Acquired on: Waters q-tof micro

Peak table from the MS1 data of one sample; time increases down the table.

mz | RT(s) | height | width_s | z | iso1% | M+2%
863.708 | 442 | 1.9e3 | 2 | - | - | -
813.638 | 443 | 1.2e4 | 6 | 1 | 53 | 23
946.771 | 443 | 2.3e3 | 1 | - | - | -
862.708 | 443 | 2.1e3 | 2 | - | - | -
970.789 | 443 | 1.0e4 | 3 | 1 | 75 | -
975.745 | 443 | 5.7e3 | 2 | 1 | 62 | -
859.747 | 443 | 2.2e3 | 2 | - | - | -
991.715 | 443 | 5.0e3 | 2 | 1 | 75 | 40
807.720 | 443 | 1.1e4 | 4 | 1 | 59 | -
1011.815 | 443 | 2.0e3 | 4 | 1 | 96 | 48
1084.867 | 444 | 3.9e3 | 3 | 1 | 76 | -
822.749 | 444 | 1.7e3 | 4 | - | - | -
761.608 | 444 | 7.6e3 | 4 | - | - | -
745.632 | 444 | 7.1e3 | 3 | 1 | 47 | 15
945.775 | 444 | 5.1e3 | 2 | - | - | -
226.953 | 444 | 2.0e3 | 3 | - | - | -
977.751 | 444 | 2.0e3 | 3 | - | - | -
1068.351 | 444 | 4.5e3 | 2 | - | - | -
949.725 | 444 | 3.0e3 | 3 | 1 | 68 | -
926.719 | 444 | 1.5e3 | 3 | - | - | -
781.702 | 445 | 3.4e3 | 3 | 1 | 59 | 20
965.703 | 445 | 3.1e3 | 3 | 1 | 76 | -
985.798 | 445 | 1.9e3 | 3 | - | - | -
823.679 | 445 | 5.0e3 | 8 | 1 | 61 | 23
1069.352 | 445 | 4.9e3 | 3 | 1 | 104 | 59
769.713 | 445 | 3.3e3 | 2 | - | - | -
993.733 | 445 | 2.0e3 | 2 | 1 | 42 | -
944.775 | 445 | 7.1e3 | 3 | - | - | -
839.653 | 445 | 6.0e3 | 7 | 1 | 56 | 24
762.610 | 445 | 3.6e3 | 2 | 1 | 52 | -
996.835 | 445 | 2.0e3 | 3 | - | - | -
1018.825 | 445 | 1.5e3 | 3 | - | - | -
369.353 | 445 | 2.1e3 | 5 | - | - | -
820.734 | 446 | 6.7e3 | 8 | 1 | 47 | -
860.752 | 446 | 2.6e3 | 4 | - | - | -
964.797 | 446 | 1.6e3 | 2 | - | - | -
846.742 | 446 | 5.9e3 | 9 | - | - | -
990.791 | 446 | 2.1e3 | 2 | 1 | 79 | -
945.792 | 446 | 1.8e3 | 2 | - | - | -
1022.824 | 446 | 1.6e3 | 2 | 1 | 68 | -
994.817 | 446 | 3.9e3 | 3 | - | - | -
1021.838 | 446 | 2.5e3 | 3 | - | - | -
1020.845 | 446 | 2.3e3 | 3 | - | - | -
887.743 | 446 | 2.0e3 | 1 | - | - | -
964.763 | 446 | 2.0e3 | 2 | - | - | -
886.776 | 446 | 1.9e3 | 2 | - | - | -
1056.837 | 447 | 7.8e3 | 2 | 1 | 71 | -
995.844 | 447 | 2.0e3 | 4 | - | - | -
944.823 | 447 | 2.0e3 | 1 | - | - | -
912.760 | 447 | 1.6e3 | 3 | - | - | -
924.776 | 447 | 1.4e3 | 2 | - | - | -
952.758 | 447 | 2.5e3 | 1 | - | - | -
995.812 | 447 | 2.3e3 | 2 | - | - | -
631.472 | 447 | 2.3e3 | 4 | 1 | 43 | -
937.781 | 447 | 1.8e3 | 2 | - | - | -
884.759 | 447 | 1.7e3 | 7 | - | - | -
845.742 | 448 | 9.3e3 | 11 | - | - | -
912.781 | 448 | 3.4e3 | 7 | 1 | 58 | -
865.668 | 448 | 5.2e3 | 8 | - | - | -
885.766 | 448 | 4.4e3 | 9 | - | - | -
602.523 | 448 | 3.3e3 | 6 | - | - | -
603.533 | 448 | 3.2e3 | 5 | - | - | -
1033.846 | 448 | 2.1e3 | 3 | 1 | 48 | -
971.800 | 448 | 1.8e3 | 3 | - | - | -
961.800 | 448 | 6.8e3 | 6 | 1 | 76 | -
791.564 | 448 | 1.6e3 | 2 | - | - | -
941.700 | 448 | 8.7e3 | 6 | - | - | -
925.727 | 448 | 8.3e3 | 7 | 1 | 65 | -
847.746 | 448 | 3.2e3 | 6 | - | - | -
1032.826 | 448 | 2.9e3 | 2 | 1 | 83 | -
547.472 | 448 | 2.3e3 | 7 | 1 | 43 | -
915.684 | 448 | 9.3e3 | 3 | 1 | 67 | -
936.785 | 448 | 5.3e3 | 4 | - | - | -
615.496 | 448 | 1.6e3 | 3 | - | - | -
899.712 | 449 | 9.2e3 | 3 | 1 | 65 | -
940.805 | 449 | 2.4e3 | 4 | - | - | -
1003.781 | 449 | 1.5e3 | 3 | - | - | -
887.760 | 449 | 1.4e3 | 2 | - | - | -
601.519 | 449 | 6.1e3 | 4 | - | - | -
909.771 | 449 | 4.1e3 | 1 | 1 | 57 | -
859.750 | 449 | 3.5e3 | 9 | - | - | -
549.486 | 449 | 2.3e3 | 4 | - | - | -
631.465 | 449 | 1.6e3 | 3 | - | - | -
708.510 | 449 | 1.6e3 | 6 | - | - | -
868.739 | 449 | 1.1e4 | 3 | 1 | 67 | -
935.782 | 449 | 7.0e3 | 3 | - | - | -
998.815 | 449 | 4.5e3 | 5 | 1 | 85 | 59
949.803 | 449 | 4.4e3 | 4 | - | - | -
937.794 | 449 | 4.4e3 | 7 | 1 | 56 | 26
790.548 | 449 | 2.0e3 | 2 | - | - | -
976.825 | 449 | 1.5e3 | 5 | - | - | -
873.695 | 449 | 4.4e3 | 2 | 1 | 57 | -
790.560 | 449 | 2.7e3 | 11 | - | - | -
1019.742 | 449 | 1.8e3 | 3 | 1 | 58 | -
847.726 | 449 | 1.7e3 | 1 | - | - | -
891.682 | 449 | 5.8e3 | 6 | - | - | -
889.670 | 449 | 4.8e3 | 1 | 1 | 47 | -
882.755 | 449 | 2.3e3 | 7 | 1 | 61 | -
1013.828 | 450 | 3.2e3 | 4 | - | - | -
925.806 | 450 | 1.6e3 | 3 | - | - | -
914.792 | 450 | 5.3e3 | 3 | 1 | 66 | -
909.764 | 450 | 3.8e3 | 1 | - | - | -
916.765 | 450 | 3.6e3 | 1 | - | - | -
971.786 | 450 | 2.3e3 | 2 | - | - | -
729.644 | 450 | 1.6e3 | 3 | 1 | 47 | -
755.693 | 450 | 1.5e3 | 2 | - | - | -
993.731 | 450 | 5.8e3 | 4 | 1 | 59 | -
988.814 | 450 | 4.0e3 | 4 | 1 | 38 | -
908.759 | 450 | 2.0e3 | 2 | - | - | -
972.801 | 450 | 1.2e4 | 6 | 1 | 89 | 50
967.716 | 450 | 8.0e3 | 4 | - | - | -
970.797 | 450 | 2.5e3 | 3 | - | - | -
953.761 | 450 | 1.8e3 | 2 | - | - | -
1025.833 | 450 | 1.5e3 | 4 | - | - | -
911.779 | 451 | 4.5e3 | 7 | - | - | -
892.685 | 451 | 3.4e3 | 5 | 1 | 39 | -
969.721 | 451 | 3.3e3 | 3 | - | - | -
866.671 | 451 | 2.6e3 | 9 | - | - | -
960.821 | 451 | 1.5e3 | 5 | - | - | -
987.812 | 451 | 5.5e3 | 4 | - | - | -
942.702 | 451 | 5.2e3 | 6 | 1 | 69 | -
977.756 | 451 | 5.2e3 | 5 | - | - | -
1014.829 | 451 | 2.2e3 | 6 | - | - | -
899.781 | 451 | 2.1e3 | 2 | - | - | -
953.743 | 451 | 1.9e3 | 3 | - | - | -
963.808 | 451 | 3.3e3 | 5 | - | - | -
968.718 | 451 | 5.8e3 | 4 | - | - | -
951.742 | 451 | 8.2e3 | 4 | 1 | 76 | -
875.710 | 451 | 6.8e3 | 7 | 1 | 64 | 25
847.747 | 451 | 3.1e3 | 3 | 1 | 35 | -
1058.851 | 452 | 4.7e3 | 4 | 1 | 79 | -
603.528 | 452 | 1.7e3 | 6 | - | - | -
824.679 | 452 | 1.6e3 | 2 | - | - | -
781.738 | 452 | 1.4e3 | 2 | - | - | -
807.724 | 452 | 4.1e3 | 5 | 1 | 66 | -
873.766 | 452 | 2.4e3 | 4 | - | - | -
603.537 | 452 | 2.1e3 | 3 | - | - | -
834.746 | 452 | 1.7e3 | 5 | - | - | -
693.559 | 452 | 3.1e3 | 2 | 1 | 39 | -
849.695 | 452 | 6.9e3 | 4 | 1 | 65 | 19
786.665 | 452 | 2.4e3 | 3 | - | - | -
811.677 | 452 | 3.1e3 | 4 | 1 | 54 | 24
688.602 | 452 | 2.4e3 | 2 | 1 | 49 | -
801.635 | 452 | 2.0e3 | 3 | 1 | 47 | -
912.777 | 452 | 1.9e3 | 3 | - | - | -
827.651 | 452 | 1.8e3 | 1 | - | - | -
901.725 | 453 | 6.9e3 | 9 | - | - | -
780.707 | 453 | 9.6e3 | 3 | 1 | 60 | 20
927.739 | 453 | 5.6e3 | 4 | 1 | 66 | 29
953.753 | 453 | 2.5e3 | 2 | - | - | -
964.822 | 453 | 1.8e3 | 2 | - | - | -
785.662 | 453 | 4.4e3 | 2 | - | - | -
882.749 | 453 | 1.5e3 | 3 | - | - | -
888.778 | 453 | 3.6e3 | 3 | 1 | 63 | 15
1032.836 | 454 | 1.1e4 | 3 | 1 | 74 | -
754.693 | 454 | 4.3e3 | 3 | 1 | 59 | 14
1004.783 | 454 | 2.1e3 | 4 | - | - | -
929.758 | 454 | 1.4e3 | 2 | - | - | -
338.343 | 454 | 4.2e3 | 10 | - | - | -
1004.800 | 454 | 3.2e3 | 3 | - | - | -
1034.849 | 454 | 1.1e4 | 3 | 1 | 65 | 23
149.024 | 454 | 5.3e3 | 45 | - | - | -
383.351 | 454 | 3.2e3 | 2 | 1 | 29 | -
698.664 | 454 | 1.7e3 | 3 | 1 | 42 | -
806.723 | 455 | 6.6e3 | 6 | 1 | 53 | -
832.736 | 455 | 4.7e3 | 4 | 1 | 66 | -
1060.867 | 455 | 2.3e3 | 2 | - | - | -
663.454 | 455 | 1.1e4 | 17 | - | - | -
1014.859 | 455 | 1.4e3 | 3 | 1 | 67 | -
998.816 | 455 | 4.9e3 | 5 | - | - | -
1005.796 | 455 | 1.9e3 | 1 | - | - | -
1040.869 | 455 | 1.5e3 | 2 | - | - | -
871.758 | 456 | 1.1e4 | 15 | - | - | -
163.148 | 457 | 9.2e3 | 3 | - | - | -
258.230 | 457 | 3.6e3 | 3 | - | - | -
301.288 | 457 | 2.5e3 | 1 | - | - | -
119.086 | 457 | 2.2e3 | 3 | - | - | -
69.070 | 457 | 1.7e3 | 3 | - | - | -
83.086 | 457 | 1.6e3 | 3 | - | - | -
247.243 | 457 | 9.8e3 | 3 | 1 | 20 | -
193.196 | 457 | 5.4e3 | 3 | 1 | 17 | -
133.102 | 457 | 4.1e3 | 3 | 1 | 13 | -
177.164 | 457 | 4.0e3 | 3 | 1 | 15 | -
271.243 | 457 | 3.0e3 | 3 | 1 | 27 | -
299.273 | 457 | 2.9e3 | 2 | - | - | -
241.194 | 457 | 2.1e3 | 3 | - | - | -
121.102 | 457 | 6.6e3 | 3 | 1 | 11 | -
123.117 | 457 | 5.8e3 | 4 | 1 | 15 | -
125.133 | 457 | 2.4e3 | 3 | - | - | -
229.196 | 457 | 1.1e4 | 3 | 1 | 21 | -
217.196 | 457 | 1.1e4 | 3 | 1 | 18 | -
273.258 | 457 | 1.1e4 | 3 | 1 | 20 | -
205.195 | 457 | 9.7e3 | 3 | 1 | 15 | -
109.101 | 457 | 8.6e3 | 3 | - | - | -
369.663 | 457 | 6.6e3 | 2 | - | - | -
95.086 | 457 | 6.6e3 | 3 | - | - | -
179.180 | 457 | 6.4e3 | 3 | - | - | -
201.164 | 457 | 5.8e3 | 3 | 1 | 19 | -
313.289 | 457 | 5.7e3 | 3 | 1 | 25 | -
386.379 | 457 | 4.7e3 | 3 | 1 | 38 | -
369.561 | 457 | 4.6e3 | 2 | - | - | -
151.148 | 457 | 4.1e3 | 3 | 1 | 16 | -
285.259 | 457 | 4.1e3 | 3 | 1 | 27 | -
261.258 | 457 | 4.0e3 | 3 | - | - | -
137.133 | 457 | 3.7e3 | 4 | 1 | 11 | -
111.117 | 457 | 3.5e3 | 3 | - | - | -
81.070 | 457 | 3.4e3 | 3 | - | - | -
107.086 | 457 | 3.1e3 | 3 | - | - | -
207.212 | 457 | 3.0e3 | 3 | 1 | 22 | -
97.101 | 457 | 2.8e3 | 3 | - | - | -
235.242 | 457 | 2.3e3 | 3 | - | - | -
737.696 | 457 | 2.2e3 | 3 | 1 | 60 | -
187.149 | 457 | 2.2e3 | 3 | - | - | -
93.070 | 457 | 1.9e3 | 3 | - | - | -
159.117 | 457 | 1.8e3 | 3 | - | - | -
105.070 | 457 | 1.7e3 | 3 | - | - | -
1142.366 | 457 | 1.6e3 | 2 | 1 | 114 | 108
245.226 | 457 | 5.4e3 | 3 | - | - | -
165.164 | 457 | 5.1e3 | 3 | - | - | -
288.277 | 457 | 3.0e3 | 3 | - | - | -
191.179 | 457 | 3.0e3 | 3 | - | - | -
607.485 | 458 | 2.8e3 | 2 | - | - | -
221.226 | 458 | 2.3e3 | 3 | 1 | 17 | -
231.211 | 458 | 2.3e3 | 2 | 1 | 15 | -
876.699 | 458 | 1.7e3 | 2 | - | - | -
908.772 | 458 | 2.5e3 | 2 | 1 | 51 | -
719.574 | 458 | 9.4e3 | 3 | 1 | 56 | -
832.741 | 459 | 2.7e3 | 7 | - | - | -
735.547 | 459 | 2.5e3 | 2 | 1 | 60 | -
1009.837 | 459 | 2.2e3 | 3 | - | - | -
697.588 | 459 | 1.7e3 | 2 | - | - | -
930.791 | 459 | 9.8e3 | 3 | 1 | 58 | -
576.502 | 459 | 2.0e3 | 1 | - | - | -
664.458 | 460 | 5.4e3 | 12 | - | - | -
960.797 | 460 | 1.6e3 | 4 | - | - | -
887.773 | 460 | 2.2e3 | 1 | - | - | -
958.807 | 460 | 1.6e3 | 2 | - | - | -
818.715 | 460 | 1.4e3 | 3 | - | - | -
975.826 | 460 | 5.6e3 | 2 | - | - | -
910.784 | 460 | 2.5e3 | 2 | - | - | -
911.782 | 460 | 2.9e3 | 1 | - | - | -
913.789 | 460 | 1.7e3 | 1 | - | - | -
577.523 | 461 | 2.9e3 | 2 | - | - | -
998.822 | 461 | 4.1e3 | 3 | 1 | 68 | -
989.831 | 461 | 1.8e3 | 2 | - | - | -
1034.851 | 461 | 2.4e3 | 3 | 1 | 73 | 28
790.559 | 461 | 1.8e3 | 8 | - | - | -
940.776 | 461 | 1.6e3 | 2 | - | - | -
827.706 | 462 | 3.4e3 | 2 | - | - | -
938.800 | 462 | 1.8e3 | 3 | - | - | -
843.666 | 462 | 1.6e3 | 2 | - | - | -
836.754 | 462 | 4.8e3 | 3 | - | - | -
837.746 | 462 | 1.5e3 | 3 | - | - | -
815.653 | 462 | 7.1e3 | 3 | 1 | 54 | 22
549.486 | 462 | 2.3e3 | 3 | - | - | -
943.708 | 462 | 2.0e3 | 3 | - | - | -
575.504 | 462 | 9.0e3 | 7 | 1 | 40 | -
603.535 | 462 | 6.3e3 | 8 | 1 | 44 | -
577.519 | 462 | 4.6e3 | 6 | 1 | 38 | -
858.756 | 462 | 4.2e3 | 7 | - | - | -
1000.834 | 463 | 1.1e4 | 3 | 1 | 77 | -
338.342 | 463 | 4.1e3 | 6 | - | - | -
938.809 | 463 | 2.3e3 | 3 | - | - | -
972.804 | 463 | 5.5e3 | 2 | 1 | 56 | -
495.442 | 463 | 1.6e3 | 1 | - | - | -
773.664 | 463 | 1.1e4 | 2 | 1 | 59 | 13
809.735 | 463 | 3.2e3 | 3 | 1 | 62 | -
601.519 | 463 | 3.1e3 | 6 | - | - | -
1005.790 | 463 | 2.8e3 | 3 | - | - | -
869.691 | 463 | 2.4e3 | 6 | 1 | 36 | -
997.838 | 463 | 5.2e3 | 3 | - | - | -
789.638 | 463 | 3.6e3 | 3 | 1 | 46 | -
863.769 | 463 | 2.0e3 | 5 | - | - | -
915.800 | 463 | 1.8e3 | 2 | - | - | -
960.810 | 463 | 1.8e3 | 3 | - | - | -
888.790 | 463 | 6.3e3 | 15 | 1 | 40 | -
977.842 | 463 | 3.5e3 | 1 | - | - | -
901.742 | 463 | 3.5e3 | 2 | - | - | -
867.685 | 464 | 9.8e3 | 6 | 1 | 54 | -
664.598 | 464 | 1.6e3 | 1 | 1 | 31 | -
970.820 | 464 | 1.2e4 | 3 | 1 | 67 | 37
996.836 | 464 | 8.1e3 | 3 | - | - | -
979.775 | 464 | 6.7e3 | 8 | 1 | 64 | -
1027.845 | 464 | 2.3e3 | 2 | - | - | -
916.746 | 464 | 2.0e3 | 5 | 1 | 37 | -
1015.836 | 464 | 1.9e3 | 1 | - | - | -
841.670 | 464 | 9.5e3 | 5 | 1 | 48 | 21
996.748 | 464 | 2.3e3 | 3 | - | - | -
1084.872 | 464 | 1.9e3 | 1 | - | - | -
938.792 | 464 | 1.5e3 | 2 | - | - | -
1060.858 | 464 | 1.4e3 | 3 | 1 | 89 | 38
916.733 | 464 | 1.4e3 | 2 | - | - | -
992.815 | 464 | 1.4e3 | 2 | 1 | 65 | -
886.793 | 465 | 1.4e3 | 2 | - | - | -
910.787 | 465 | 8.9e3 | 5 | 1 | 77 | -
915.747 | 465 | 3.2e3 | 2 | - | - | -
383.367 | 465 | 2.3e3 | 3 | 1 | 42 | -
941.778 | 465 | 1.6e3 | 3 | - | - | -
1016.839 | 465 | 2.0e3 | 2 | 1 | 31 | -
941.812 | 465 | 3.2e3 | 4 | - | - | -
1060.872 | 465 | 2.4e3 | 2 | 1 | 53 | -
604.541 | 465 | 1.8e3 | 3 | - | - | -
931.725 | 465 | 1.5e3 | 3 | - | - | -
989.832 | 465 | 7.3e3 | 4 | 1 | 72 | 34
915.800 | 465 | 3.1e3 | 5 | - | - | -
893.701 | 466 | 1.1e4 | 4 | 1 | 63 | 29
969.733 | 466 | 9.2e3 | 4 | 1 | 66 | -
884.770 | 466 | 7.5e3 | 6 | 1 | 57 | 27
936.803 | 466 | 5.1e3 | 14 | - | - | -
1026.847 | 466 | 2.9e3 | 5 | 1 | 94 | -
1015.846 | 466 | 2.6e3 | 3 | - | - | -
968.841 | 466 | 3.3e3 | 4 | - | - | -
995.740 | 466 | 3.2e3 | 2 | - | - | -
836.746 | 466 | 2.1e3 | 2 | - | - | -
889.724 | 466 | 1.5e3 | 6 | 1 | 86 | -
827.695 | 466 | 1.5e3 | 3 | - | - | -
721.506 | 467 | 2.9e3 | 6 | - | - | -
937.800 | 467 | 7.0e3 | 3 | 1 | 66 | -
915.742 | 467 | 1.9e3 | 2 | - | - | -
479.445 | 467 | 1.9e3 | 3 | - | - | -
969.841 | 467 | 1.6e3 | 3 | - | - | -
901.728 | 467 | 1.1e4 | 3 | 1 | 74 | -
917.701 | 467 | 5.8e3 | 3 | 1 | 76 | -
931.769 | 467 | 4.0e3 | 3 | - | - | -
1027.851 | 467 | 2.3e3 | 8 | - | - | -
942.823 | 468 | 6.5e3 | 3 | 1 | 69 | 23
757.667 | 468 | 2.6e3 | 3 | 1 | 58 | -
699.617 | 468 | 1.5e3 | 2 | - | - | -
783.722 | 468 | 3.6e3 | 2 | - | - | -
752.713 | 468 | 2.9e3 | 3 | 1 | 52 | 23
243.211 | 468 | 1.6e3 | 2 | - | - | -
837.760 | 468 | 1.5e3 | 1 | - | - | -
721.591 | 468 | 1.0e4 | 2 | 1 | 53 | 15
737.563 | 468 | 4.5e3 | 3 | 1 | 57 | 19
968.861 | 468 | 1.4e3 | 3 | - | - | -
735.691 | 468 | 1.4e3 | 2 | 1 | 53 | -
979.766 | 469 | 3.4e3 | 4 | - | - | -
453.432 | 469 | 3.4e3 | 1 | 1 | 27 | -
161.133 | 469 | 2.2e3 | 2 | - | - | -
863.776 | 469 | 1.5e3 | 1 | - | - | -
711.549 | 469 | 3.8e3 | 2 | 1 | 49 | -
906.768 | 469 | 2.0e3 | 2 | 1 | 34 | -
778.731 | 469 | 1.6e3 | 3 | 1 | 52 | -
695.574 | 469 | 9.5e3 | 2 | 1 | 63 | 14
810.756 | 469 | 1.4e3 | 2 | - | - | -
902.796 | 469 | 3.4e3 | 2 | - | - | -
1037.873 | 469 | 8.1e3 | 6 | - | - | -
927.724 | 469 | 2.3e3 | 2 | - | - | -
954.845 | 469 | 2.0e3 | 2 | - | - | -
601.515 | 469 | 1.6e3 | 5 | - | - | -
839.712 | 470 | 7.2e3 | 6 | 1 | 53 | 21
338.343 | 470 | 3.8e3 | 12 | - | - | -
731.653 | 470 | 2.1e3 | 3 | - | - | -
996.748 | 470 | 2.0e3 | 4 | - | - | -
980.833 | 470 | 1.4e3 | 2 | 1 | 51 | -
1038.878 | 470 | 3.5e3 | 5 | 1 | 32 | -
856.687 | 470 | 2.2e3 | 3 | 1 | 46 | -
993.842 | 470 | 2.0e3 | 2 | - | - | -
813.696 | 470 | 4.8e3 | 4 | 1 | 72 | -
829.673 | 470 | 3.1e3 | 2 | - | - | -
1060.869 | 471 | 4.5e3 | 2 | 1 | 62 | 79
916.812 | 471 | 3.4e3 | 3 | - | - | -
721.506 | 471 | 2.9e3 | 7 | - | - | -
895.698 | 471 | 2.3e3 | 4 | - | - | -
1016.850 | 471 | 1.5e3 | 6 | - | - | -
992.849 | 471 | 6.7e3 | 8 | - | - | -
855.685 | 471 | 3.4e3 | 6 | - | - | -
866.729 | 471 | 3.4e3 | 7 | - | - | -
892.740 | 471 | 2.7e3 | 3 | - | - | -
995.745 | 471 | 2.3e3 | 5 | - | - | -
915.819 | 471 | 2.2e3 | 2 | - | - | -
1021.760 | 471 | 1.4e3 | 4 | 1 | 66 | 64
1036.867 | 471 | 1.0e4 | 6 | - | - | -
989.837 | 471 | 1.8e3 | 4 | - | - | -
1004.866 | 471 | 1.7e3 | 1 | - | - | -
881.701 | 471 | 3.3e3 | 5 | 1 | 62 | 28
830.676 | 471 | 1.5e3 | 3 | 1 | 40 | -
862.779 | 471 | 6.1e3 | 7 | - | - | -
917.791 | 471 | 1.9e3 | 1 | - | - | -
928.847 | 471 | 1.6e3 | 3 | - | - | -
803.655 | 471 | 1.5e3 | 3 | 1 | 35 | -
991.845 | 472 | 9.2e3 | 8 | - | - | -
782.725 | 472 | 7.3e3 | 3 | 1 | 60 | -
742.651 | 472 | 7.1e3 | 2 | 1 | 57 | 13
1032.833 | 472 | 4.2e3 | 3 | 1 | 66 | -
881.771 | 472 | 2.5e3 | 2 | - | - | -
889.796 | 472 | 2.4e3 | 4 | - | - | -
787.674 | 472 | 2.0e3 | 3 | 1 | 55 | -
868.681 | 472 | 1.9e3 | 4 | - | - | -
1015.867 | 472 | 1.6e3 | 2 | - | - | -
931.765 | 472 | 9.8e3 | 4 | - | - | -
1006.817 | 472 | 7.0e3 | 3 | - | - | -
865.727 | 472 | 5.3e3 | 8 | - | - | -
1008.824 | 472 | 2.3e3 | 3 | - | - | -
960.820 | 472 | 1.6e3 | 3 | - | - | -
861.774 | 472 | 1.2e4 | 8 | - | - | -
962.821 | 472 | 3.9e3 | 8 | - | - | -
743.649 | 472 | 3.7e3 | 3 | 1 | 25 | -
968.827 | 472 | 2.3e3 | 3 | - | - | -
887.788 | 472 | 1.2e4 | 8 | - | - | -
